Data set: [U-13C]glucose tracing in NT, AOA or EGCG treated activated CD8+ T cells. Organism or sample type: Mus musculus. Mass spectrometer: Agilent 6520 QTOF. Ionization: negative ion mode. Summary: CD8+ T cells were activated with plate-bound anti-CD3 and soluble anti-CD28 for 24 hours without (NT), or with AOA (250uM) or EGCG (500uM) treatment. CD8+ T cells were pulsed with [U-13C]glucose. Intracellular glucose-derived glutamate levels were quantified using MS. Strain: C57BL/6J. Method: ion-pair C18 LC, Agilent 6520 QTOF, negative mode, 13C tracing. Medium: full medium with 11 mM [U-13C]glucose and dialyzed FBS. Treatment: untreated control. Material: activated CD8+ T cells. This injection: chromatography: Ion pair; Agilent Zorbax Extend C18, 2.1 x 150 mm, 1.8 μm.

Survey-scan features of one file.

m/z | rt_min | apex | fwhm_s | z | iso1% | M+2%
549.799 | 6.41 | 4.4e3 | 2 | - | - | -
238.910 | 6.41 | 3.1e3 | 8 | - | - | -
751.718 | 6.41 | 2.8e3 | 2 | - | - | -
1002.631 | 6.41 | 2.6e3 | 2 | - | - | -
340.859 | 6.41 | 1.9e3 | 6 | - | - | -
833.680 | 6.41 | 1.8e3 | 2 | - | - | -
1013.613 | 6.41 | 1.5e3 | 2 | - | - | -
1144.575 | 6.41 | 1.5e3 | 2 | - | - | -
746.777 | 6.41 | 1.4e3 | 2 | - | - | -
900.681 | 6.41 | 1.3e3 | 2 | - | - | -
669.758 | 6.42 | 3.8e3 | 2 | - | - | -
980.648 | 6.42 | 3.6e3 | 2 | - | - | -
729.737 | 6.42 | 3.5e3 | 2 | - | - | -
789.717 | 6.42 | 3.0e3 | 2 | - | - | -
849.696 | 6.42 | 2.9e3 | 2 | - | - | -
467.837 | 6.42 | 2.6e3 | 3 | - | - | -
811.698 | 6.42 | 2.5e3 | 2 | - | - | -
871.677 | 6.42 | 2.3e3 | 2 | - | - | -
920.668 | 6.42 | 2.2e3 | 2 | - | - | -
1100.605 | 6.42 | 1.9e3 | 2 | - | - | -
991.637 | 6.42 | 1.9e3 | 2 | - | - | -
931.659 | 6.42 | 1.9e3 | 2 | - | - | -
675.805 | 6.42 | 1.7e3 | 2 | - | - | -
1051.620 | 6.42 | 1.6e3 | 2 | - | - | -
1040.626 | 6.42 | 1.6e3 | 2 | - | - | -
1122.589 | 6.42 | 1.5e3 | 2 | - | - | -
1062.608 | 6.42 | 1.5e3 | 2 | - | - | -
218.933 | 6.42 | 1.4e3 | 5 | - | - | -
593.845 | 6.42 | 1.4e3 | 2 | - | - | -
1111.596 | 6.42 | 1.4e3 | 2 | - | - | -
958.664 | 6.42 | 4.6e3 | 3 | - | - | -
778.724 | 6.42 | 3.9e3 | 4 | - | - | -
887.695 | 6.42 | 3.2e3 | 3 | - | - | -
898.684 | 6.42 | 3.1e3 | 3 | - | - | -
909.677 | 6.42 | 2.5e3 | 2 | - | - | -
1018.644 | 6.42 | 2.2e3 | 3 | - | - | -
969.658 | 6.42 | 2.1e3 | 2 | - | - | -
1029.637 | 6.42 | 1.9e3 | 2 | - | - | -
1198.585 | 6.42 | 1.6e3 | 2 | - | - | -
1089.614 | 6.42 | 1.5e3 | 2 | - | - | -
